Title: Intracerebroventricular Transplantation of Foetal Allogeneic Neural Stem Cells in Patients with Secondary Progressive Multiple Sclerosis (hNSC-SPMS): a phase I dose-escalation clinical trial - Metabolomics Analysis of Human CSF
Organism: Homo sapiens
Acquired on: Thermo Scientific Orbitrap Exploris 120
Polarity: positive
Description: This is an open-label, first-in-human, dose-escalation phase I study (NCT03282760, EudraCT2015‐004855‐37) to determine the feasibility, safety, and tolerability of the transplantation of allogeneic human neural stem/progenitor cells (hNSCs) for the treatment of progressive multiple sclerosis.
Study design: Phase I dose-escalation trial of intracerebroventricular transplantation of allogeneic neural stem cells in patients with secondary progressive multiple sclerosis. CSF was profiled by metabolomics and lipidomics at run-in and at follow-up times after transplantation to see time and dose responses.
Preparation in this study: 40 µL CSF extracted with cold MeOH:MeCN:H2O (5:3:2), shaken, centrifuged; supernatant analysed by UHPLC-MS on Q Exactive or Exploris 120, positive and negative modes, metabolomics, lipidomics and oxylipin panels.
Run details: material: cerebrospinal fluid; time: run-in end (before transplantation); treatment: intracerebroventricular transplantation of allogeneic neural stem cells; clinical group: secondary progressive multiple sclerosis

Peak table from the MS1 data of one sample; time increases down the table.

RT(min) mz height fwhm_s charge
3.88 160.973 2.0e5 3 -
3.88 128.071 1.2e5 2 -
3.88 121.065 1.2e5 2 -
3.89 891.580 5.9e5 3 -
3.89 259.029 3.7e5 3 -
3.89 537.150 2.5e5 29 -
3.89 277.860 2.1e5 2 -
3.89 174.953 5.2e5 3 -
3.89 955.335 5.1e5 4 -
3.89 786.690 3.7e5 2 -
3.89 955.264 3.6e5 2 -
3.89 667.177 2.7e5 15 -
3.89 133.975 1.4e5 1 -
3.89 160.964 1.3e5 3 -
3.90 891.447 5.3e5 2 3
3.90 318.887 4.7e5 4 -
3.90 891.312 4.4e5 2 -
3.90 98.016 3.8e5 5 -
3.90 125.530 2.5e5 8 -
3.90 131.930 1.9e5 4 -
3.90 954.978 4.4e5 2 -
3.90 890.716 2.8e5 3 -
3.90 101.012 1.7e5 4 -
3.91 955.121 5.0e5 4 -
3.91 955.193 4.9e5 3 -
3.91 108.015 4.3e5 5 -
3.91 150.014 3.9e5 14 -
3.91 742.373 3.3e5 2 -
3.91 203.081 2.5e5 24 -
3.91 953.763 2.6e5 2 -
3.92 891.513 7.1e5 3 -
3.92 891.713 3.9e5 3 -
3.92 96.961 1.6e5 6 -
3.92 835.918 4.4e5 3 -
3.92 835.980 3.7e5 4 -
3.92 954.122 2.1e5 6 -
3.92 83.061 2.1e5 15 -
3.92 184.485 1.8e5 6 -
3.92 595.156 1.6e5 16 -
3.92 891.646 4.7e5 3 -
3.92 835.731 2.8e5 2 -
3.92 835.045 2.4e5 2 -
3.92 287.980 2.0e5 13 -
3.92 282.910 1.4e5 9 -
3.93 98.016 2.8e5 6 -
3.93 786.865 2.1e5 4 -
3.93 955.547 2.0e5 1 -
3.93 834.794 3.1e5 3 -
3.94 119.029 4.7e5 4 -
3.94 836.106 3.8e5 2 -
3.95 834.732 2.4e5 5 -
3.95 787.100 1.4e5 2 -
3.96 835.858 3.1e5 3 -
3.96 199.029 1.6e5 6 -
3.96 836.045 1.4e5 1 -
3.96 160.972 1.3e5 5 -
3.96 115.964 7.8e5 2 -
3.96 112.520 4.8e5 6 -
3.96 93.004 1.9e5 11 -
3.96 234.634 1.7e5 4 -
3.96 249.593 1.3e5 4 -
3.97 835.794 3.0e5 6 -
3.97 835.108 3.0e5 1 -
3.97 890.379 2.9e5 1 -
3.97 300.921 1.4e5 7 -
3.97 297.037 1.4e5 3 -
3.97 333.548 1.4e5 6 -
3.97 133.975 1.3e5 16 -
3.97 611.169 1.2e5 8 -
3.97 259.894 9.4e4 9 -
3.97 248.148 1.6e5 4 -
3.97 331.915 1.1e5 6 -
3.97 119.029 3.7e5 3 -
3.97 119.515 1.3e5 2 -
3.97 83.038 1.2e5 3 -
3.97 165.983 1.1e5 12 -
3.97 196.994 9.7e4 5 -
3.98 955.049 4.0e5 1 -
3.98 786.923 2.5e5 4 -
3.98 890.446 2.1e5 4 -
3.98 891.847 1.9e5 2 -
3.98 955.407 1.8e5 2 -
3.98 111.023 3.8e5 3 -
3.98 125.964 1.3e5 5 -
3.98 329.919 1.1e5 5 -
3.99 113.517 2.4e5 9 -
3.99 237.221 9.8e4 4 -
3.99 535.171 9.5e4 2 -
3.99 297.037 1.1e5 1 -
4.00 145.035 3.4e5 27 -
4.00 114.517 1.2e5 6 -
4.00 161.970 8.1e4 2 -
4.00 83.536 1.1e5 4 -
4.00 132.978 9.1e4 2 -
4.00 610.185 7.4e4 19 -
4.01 98.016 2.4e5 4 -
4.01 224.988 8.2e4 10 -
4.01 955.192 3.0e5 2 -
4.01 538.150 1.1e5 11 -
4.01 175.492 9.3e4 6 -
4.01 271.916 9.0e4 7 -
4.01 181.996 1.2e5 2 -
4.01 334.046 1.0e5 2 -
4.02 119.029 3.5e5 2 -
4.02 891.714 2.7e5 3 -
4.02 89.003 8.4e4 7 -
4.02 88.076 7.7e4 5 -
4.02 120.526 7.7e4 1 -
4.02 110.008 7.4e4 3 -
4.02 156.991 6.6e5 5 -
4.02 891.580 2.9e5 2 -
4.02 175.090 1.0e5 3 -
4.02 190.071 9.7e4 10 -
4.02 251.935 7.1e4 4 -
4.02 123.955 6.4e4 2 -
4.03 116.962 7.9e4 11 -
4.03 669.175 1.1e5 5 -
4.03 188.979 6.7e4 3 -
4.04 78.999 1.0e5 12 -
4.04 111.530 9.6e4 5 -
4.04 110.542 8.6e4 5 -
4.04 163.984 8.0e4 5 -
4.04 195.088 5.6e4 2 -
4.05 102.010 1.8e5 3 -
4.05 741.196 8.0e4 2 -
4.05 114.961 7.0e4 5 -
4.05 481.158 6.8e4 17 -
4.05 111.522 7.3e5 11 -
4.05 119.029 2.9e5 3 -
4.05 340.285 1.2e5 15 -
4.05 94.003 1.2e5 4 -
4.05 147.984 1.0e5 8 -
4.05 213.946 7.3e4 2 -
4.05 354.932 5.4e4 9 -
4.06 119.517 1.2e5 6 -
4.06 557.174 8.3e4 17 -
4.06 91.009 7.7e4 4 -
4.06 247.468 6.6e4 5 -
4.06 596.156 6.6e4 2 -
4.06 109.516 6.5e4 4 -
4.06 263.237 5.8e4 3 -
4.06 277.860 5.7e4 6 -
4.06 76.039 7.9e4 9 -
4.06 78.500 7.8e4 2 -
4.06 178.975 6.6e4 4 -
4.06 100.040 6.1e4 2 -
4.06 98.014 3.4e5 1 -
4.06 535.171 7.2e4 15 -
4.06 217.998 6.3e4 12 -
4.06 336.803 5.0e4 3 -
4.07 184.985 7.5e5 1 -
4.07 112.520 2.8e5 2 -
4.07 297.037 8.2e4 6 -
4.07 166.991 6.8e4 5 -
4.07 181.996 1.2e5 4 -
4.07 156.976 1.1e5 13 -
4.08 103.009 8.4e4 2 -
4.08 173.985 6.3e4 4 -
4.08 132.066 5.7e4 2 -
4.08 242.982 2.3e5 18 -
4.08 143.997 6.0e4 18 -
4.08 149.940 5.9e4 4 -
4.08 111.985 5.6e4 3 -
4.08 118.050 4.8e4 2 -
4.09 147.970 2.2e5 11 -
4.09 299.913 1.6e5 16 -
4.09 72.937 8.9e4 6 -
4.09 404.816 8.3e4 10 -
4.09 539.147 6.9e4 19 -
4.09 100.112 6.2e4 2 -
4.09 234.957 1.5e5 27 -
4.09 128.951 1.3e5 27 -
4.09 132.978 8.6e4 10 -
4.09 131.035 7.6e4 3 -
4.09 185.989 6.2e4 2 -
4.09 119.090 5.7e4 4 -
4.10 98.015 2.7e5 4 -
4.10 259.529 8.9e4 11 -
4.10 411.094 6.4e4 17 -
4.10 213.983 5.0e4 3 -
4.10 119.029 3.1e5 3 -
4.10 131.904 5.7e4 6 -
4.10 98.016 2.1e5 3 -
4.10 173.989 1.1e5 14 -
4.10 160.973 8.2e4 9 -
4.10 79.018 7.4e4 6 -
4.10 407.820 5.1e4 1 -
4.10 155.070 5.0e4 3 -
4.11 181.996 1.2e5 2 -
4.11 267.268 7.6e4 4 -
4.11 78.500 7.0e4 8 -
4.11 343.248 5.9e4 1 -
4.11 75.100 5.5e4 2 -
4.11 391.109 5.4e4 2 -
4.11 184.989 5.0e4 9 -
4.11 172.996 5.0e4 2 -
4.11 284.267 4.8e4 2 -
4.11 130.967 4.6e5 6 -
4.11 112.520 2.4e5 4 -
4.11 227.983 1.2e5 13 -
4.11 313.237 6.8e4 10 -
4.11 101.096 6.5e4 5 -
4.12 91.009 8.9e4 3 -
4.12 467.125 4.8e4 2 -
4.12 175.980 4.8e4 3 -
4.12 119.517 8.4e4 2 -
4.12 185.989 5.7e4 8 -
4.12 187.096 4.7e4 3 -
4.13 114.017 1.5e5 3 -
4.13 156.991 4.5e5 4 -
4.13 249.957 4.7e4 4 -
4.14 109.101 7.0e4 5 -
4.14 112.022 5.9e4 3 -
4.14 160.097 5.7e4 5 -
4.14 704.212 5.6e4 8 -
4.14 94.547 7.0e4 9 -
4.14 196.994 6.9e4 6 -
4.14 157.086 6.2e4 6 -
4.14 90.055 6.2e4 4 -
4.14 584.205 5.4e4 4 -
4.15 156.966 2.5e5 7 -
4.15 239.201 5.5e4 5 -
4.15 294.863 5.3e4 2 -
4.15 304.892 2.4e5 17 -
4.15 130.050 5.0e4 5 -
4.15 298.274 4.7e4 2 -
4.15 130.967 5.2e5 24 -
4.15 107.020 2.4e5 2 -
4.15 181.996 9.0e4 2 -
4.15 149.956 5.8e4 2 -
4.16 114.017 1.2e5 4 -
4.16 200.991 7.8e4 13 -
4.16 334.047 7.0e4 3 -
4.16 114.961 4.9e4 6 -
4.16 119.029 1.9e5 2 -
4.16 159.965 1.4e5 16 -
4.17 92.504 7.1e4 5 -
4.17 391.109 6.1e4 2 -
4.17 342.308 4.7e4 5 -
4.17 276.897 2.6e5 19 -
4.17 158.154 6.7e4 9 -
4.17 95.044 6.7e4 7 -
4.17 746.156 6.1e4 5 -
4.17 217.003 5.6e4 4 -
4.17 236.939 5.6e4 3 -
4.17 343.248 5.3e4 28 -
4.17 187.959 5.0e4 9 -
4.17 201.008 5.0e4 2 -
4.18 203.086 1.8e5 18 -
4.18 197.992 7.6e4 14 -
4.18 117.935 5.6e4 5 -
4.18 183.102 5.5e4 3 -
4.18 612.168 5.1e4 4 -
4.18 150.996 5.0e4 5 -
4.18 156.991 3.5e5 5 -
4.18 191.001 7.1e4 7 -
4.18 370.355 4.9e4 3 -
4.19 184.985 5.2e5 1 -
4.19 107.020 2.6e5 1 -
4.19 117.055 6.0e4 7 -
4.19 90.507 7.3e5 6 -
4.19 112.519 1.6e5 2 -
4.19 74.060 5.5e4 6 -
4.19 523.097 4.7e4 3 -
4.20 101.012 7.6e4 8 -
4.20 170.118 6.1e4 15 -
4.20 132.066 5.4e4 8 -
4.20 78.500 6.6e4 4 -
4.21 184.986 5.0e5 10 -
4.21 96.961 1.0e5 8 -
4.21 181.996 9.5e4 4 -
4.21 294.863 6.1e4 11 -
4.21 91.009 6.0e4 8 -
4.21 115.964 4.2e5 3 -
4.21 159.962 1.0e5 19 -
4.21 333.291 4.8e4 6 -
4.22 119.029 1.8e5 5 -
4.22 112.520 1.8e5 3 -
4.23 170.081 4.7e4 2 -
4.23 329.269 4.6e4 5 -
4.23 114.017 1.1e5 4 -
4.23 169.998 9.0e4 10 -
4.23 183.102 6.1e4 6 -
4.23 150.996 5.8e4 1 -
4.24 98.014 2.9e5 1 -
4.24 204.967 1.0e5 20 -
4.24 103.009 6.6e4 10 -
4.24 98.984 6.0e4 17 -
4.24 67.996 5.8e4 8 -
4.25 125.530 4.8e4 3 -
4.25 303.884 4.8e4 2 -
4.26 156.991 2.8e5 5 -
4.26 156.966 2.3e5 17 -
4.26 115.017 7.5e4 13 -
4.27 225.185 5.0e4 5 -
4.27 113.029 6.6e4 1 -
4.27 172.996 5.2e4 7 -
4.27 234.634 4.9e4 2 -
4.27 139.041 4.7e4 3 -
4.28 112.520 1.6e5 3 -
4.28 181.996 8.2e4 2 -
4.28 370.355 5.2e4 4 -
4.28 267.232 4.8e4 11 -
4.28 115.964 3.7e5 4 -
4.28 201.112 5.3e4 21 -
4.28 90.507 5.6e5 3 -
4.28 98.016 1.4e5 4 -
4.28 211.941 4.8e4 7 -
4.28 248.148 4.7e4 7 -
4.29 181.996 7.6e4 2 -
4.30 118.086 7.8e5 2 -
4.30 143.959 7.4e4 15 -
4.30 135.081 5.6e4 2 -
4.30 78.500 5.0e4 3 -
4.30 132.066 6.9e4 7 -
4.31 113.030 9.1e4 5 -
4.31 120.526 5.3e4 4 -
4.32 373.081 5.5e4 5 -
4.32 98.015 1.1e5 8 -
4.32 224.128 5.4e4 3 -
4.33 167.107 4.8e4 2 -
4.33 68.993 7.2e5 1 -
4.33 90.507 5.1e5 1 -
4.33 109.515 6.3e4 10 -
4.33 160.972 5.3e4 11 -
4.33 90.507 5.2e5 3 -
4.33 115.964 3.5e5 3 -
4.33 181.996 6.9e4 12 -
4.33 74.060 5.5e4 7 -
4.34 243.159 5.4e4 8 -
4.34 156.991 1.9e5 2 -
4.35 68.993 7.7e5 10 -
4.35 503.108 5.7e4 3 -
4.35 83.086 5.5e4 5 -
4.35 173.996 5.0e4 7 -
4.35 300.555 5.0e4 5 -
4.35 78.500 4.9e4 4 -
4.35 191.001 4.7e4 12 -
4.36 110.542 6.8e4 11 -
4.36 115.964 3.2e5 2 -
4.36 584.205 6.5e4 18 -
4.36 152.071 5.3e4 4 -
4.37 112.520 1.4e5 8 -
4.37 657.227 5.8e4 21 -
4.37 95.044 5.2e4 6 -
4.38 156.991 2.0e5 15 -
4.38 113.029 6.9e4 5 -
4.39 98.016 1.2e5 8 -
4.39 120.526 6.5e4 2 -
4.40 373.105 8.5e4 29 -
4.40 90.507 5.3e5 2 -
4.41 255.196 4.6e4 1 -
4.41 115.964 3.2e5 5 -
4.42 67.996 4.8e4 7 -
4.42 119.029 1.5e5 2 -
4.42 112.520 9.6e4 2 -
4.42 78.500 6.9e4 5 -
4.42 160.971 5.1e4 10 -
4.43 90.507 5.0e5 4 -
4.43 101.108 5.3e4 29 -
4.43 199.169 4.8e4 7 -
4.44 211.133 4.8e4 16 -
4.45 119.029 1.3e5 1 -
4.45 357.067 4.9e4 26 -
4.45 370.355 4.9e4 6 -
4.47 154.044 5.4e4 21 -
4.47 103.508 5.5e4 3 -
4.48 78.999 5.7e4 6 -
4.48 78.500 5.4e4 3 -
4.48 90.055 6.9e4 14 -
4.48 523.098 5.0e4 23 -
4.49 112.520 1.0e5 5 -
4.50 115.964 2.5e5 10 -
4.50 171.101 4.8e4 4 -
4.51 98.016 8.7e4 2 -
4.51 87.506 4.7e4 7 -
4.52 197.117 5.0e4 11 -
4.53 119.029 1.1e5 3 -
4.53 129.066 5.8e4 29 -
4.53 74.060 4.8e4 13 -
4.53 68.993 6.5e5 3 -
4.54 170.488 5.0e4 10 -
4.55 112.519 5.2e4 4 -
4.56 184.986 3.1e5 3 -
4.56 119.029 1.1e5 1 -
4.56 375.095 4.9e4 18 -
4.56 183.138 4.7e4 7 -
4.57 90.507 4.3e5 4 -
4.58 112.519 7.8e4 5 -
4.58 78.999 6.5e4 12 -
4.59 113.029 6.1e4 5 -
4.59 98.060 5.0e4 9 -
4.59 160.971 4.9e4 15 -
4.59 111.039 5.0e4 4 -
4.60 101.060 5.9e4 2 -
4.60 91.028 8.2e4 13 -
4.60 87.506 5.2e4 2 -
4.61 119.029 1.1e5 5 -
4.62 68.993 5.8e5 6 -
4.62 98.016 1.0e5 1 -
